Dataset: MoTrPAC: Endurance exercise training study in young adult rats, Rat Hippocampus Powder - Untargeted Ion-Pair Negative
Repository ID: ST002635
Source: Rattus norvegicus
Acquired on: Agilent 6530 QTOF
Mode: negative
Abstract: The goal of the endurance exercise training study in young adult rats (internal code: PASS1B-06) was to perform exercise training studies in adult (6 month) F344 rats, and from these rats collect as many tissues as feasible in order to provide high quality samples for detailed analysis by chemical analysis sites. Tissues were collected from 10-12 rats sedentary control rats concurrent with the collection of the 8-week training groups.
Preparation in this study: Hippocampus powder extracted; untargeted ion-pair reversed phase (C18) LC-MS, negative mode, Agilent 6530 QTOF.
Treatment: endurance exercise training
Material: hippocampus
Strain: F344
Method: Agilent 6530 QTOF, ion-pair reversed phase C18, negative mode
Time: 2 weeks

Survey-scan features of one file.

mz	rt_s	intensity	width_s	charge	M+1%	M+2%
580.992	459	1.1e3	13	-	-	-
116.929	460	3.3e3	16	-	-	-
630.100	460	1.9e3	5	-	-	-
214.181	460	1.7e3	12	-	-	-
463.074	460	1.4e3	7	-	-	-
685.154	460	1.0e3	5	-	-	-
572.989	460	1.0e3	18	-	-	-
580.051	460	1.0e3	4	-	-	-
558.070	460	9.6e2	17	-	-	-
682.137	461	3.7e3	6	-	-	-
608.116	461	3.4e3	7	-	-	-
482.083	461	2.9e3	5	-	-	-
400.080	461	2.6e3	8	1	28	-
726.103	461	1.9e3	5	-	-	-
577.016	461	1.5e3	5	-	-	-
651.033	461	1.1e3	11	-	-	-
565.006	461	1.1e3	14	-	-	-
306.075	461	9.6e2	9	-	-	-
596.979	461	9.4e2	22	-	-	-
660.109	462	4.3e3	8	-	-	-
607.025	462	3.4e3	6	-	-	-
478.023	462	2.0e3	6	-	-	-
986.130	462	1.9e3	5	-	-	-
748.086	462	1.5e3	6	-	-	-
476.068	462	1.5e3	7	-	-	-
564.087	462	1.4e3	7	-	-	-
498.056	462	1.4e3	6	-	-	-
566.093	462	1.2e3	6	-	-	-
1008.117	462	1.2e3	7	-	-	-
417.012	462	1.0e3	12	-	-	-
555.033	462	9.9e2	4	-	-	-
921.131	462	9.6e2	6	1	71	-
585.044	463	3.8e3	7	1	31	-
303.033	463	2.2e3	6	-	-	-
511.225	463	2.1e3	6	-	-	-
520.996	463	2.1e3	10	-	-	-
602.998	463	1.9e3	10	-	-	-
563.014	463	1.8e3	7	-	-	-
563.059	463	1.8e3	6	-	-	-
358.948	463	1.7e3	10	-	-	-
496.193	463	1.5e3	12	-	-	-
217.004	463	9.9e2	20	-	-	-
541.034	464	4.0e3	7	1	27	-
445.011	464	2.6e3	8	-	-	-
438.993	464	2.5e3	9	-	-	-
867.056	464	2.1e3	7	1	43	-
363.008	464	2.1e3	12	-	-	-
489.037	464	2.0e3	7	-	-	-
682.089	464	2.0e3	10	-	-	-
527.012	464	1.8e3	12	-	-	-
889.038	464	1.6e3	5	-	-	-
423.025	464	1.4e3	13	-	-	-
942.119	464	1.2e3	6	-	-	-
660.986	464	1.2e3	7	-	-	-
1171.047	464	1.1e3	4	-	-	-
611.144	464	1.1e3	36	-	-	-
667.001	464	1.1e3	5	-	-	-
451.002	465	3.0e3	8	-	-	-
548.096	465	2.8e3	8	1	34	-
570.078	465	2.0e3	5	-	-	-
823.047	465	2.0e3	6	-	-	-
578.196	465	1.5e3	8	-	-	-
609.018	465	1.2e3	9	-	-	-
584.996	465	1.1e3	5	-	-	-
380.095	465	1.1e3	6	-	-	-
78.960	465	1.1e3	13	-	-	-
467.054	465	9.3e2	6	-	-	-
726.996	465	9.3e2	6	-	-	-
429.021	466	3.9e3	5	-	-	-
801.063	466	1.8e3	5	-	-	-
168.991	466	1.6e3	6	-	-	-
733.011	466	1.6e3	6	-	-	-
982.013	466	1.3e3	22	-	-	-
516.997	466	1.0e3	7	-	-	-
620.999	467	1.5e3	7	-	-	-
924.985	467	1.1e3	7	-	-	-
360.971	467	9.3e2	5	-	-	-
711.028	468	1.7e3	6	-	-	-
338.989	468	1.4e3	7	-	-	-
268.916	470	3.1e3	11	-	-	-
865.070	470	1.9e3	6	-	-	-
887.056	470	1.5e3	7	-	-	-
627.019	470	1.1e3	10	-	-	-
690.020	470	9.8e2	7	-	-	-
702.133	471	3.2e3	5	-	-	-
449.057	471	3.2e3	7	1	29	-
797.019	471	2.3e3	5	1	26	-
775.036	471	2.3e3	7	-	-	-
511.036	471	2.2e3	6	-	-	-
983.994	471	2.1e3	13	-	-	-
536.991	471	2.0e3	3	-	-	-
509.017	471	1.9e3	7	-	-	-
429.989	471	1.8e3	7	-	-	-
524.984	471	1.5e3	6	-	-	-
967.018	471	9.5e2	8	-	-	-
422.955	472	3.9e3	7	-	-	-
1185.059	472	2.5e3	6	1	47	-
767.021	472	2.4e3	6	-	-	-
423.968	472	2.3e3	7	-	-	-
627.066	472	2.2e3	6	-	-	-
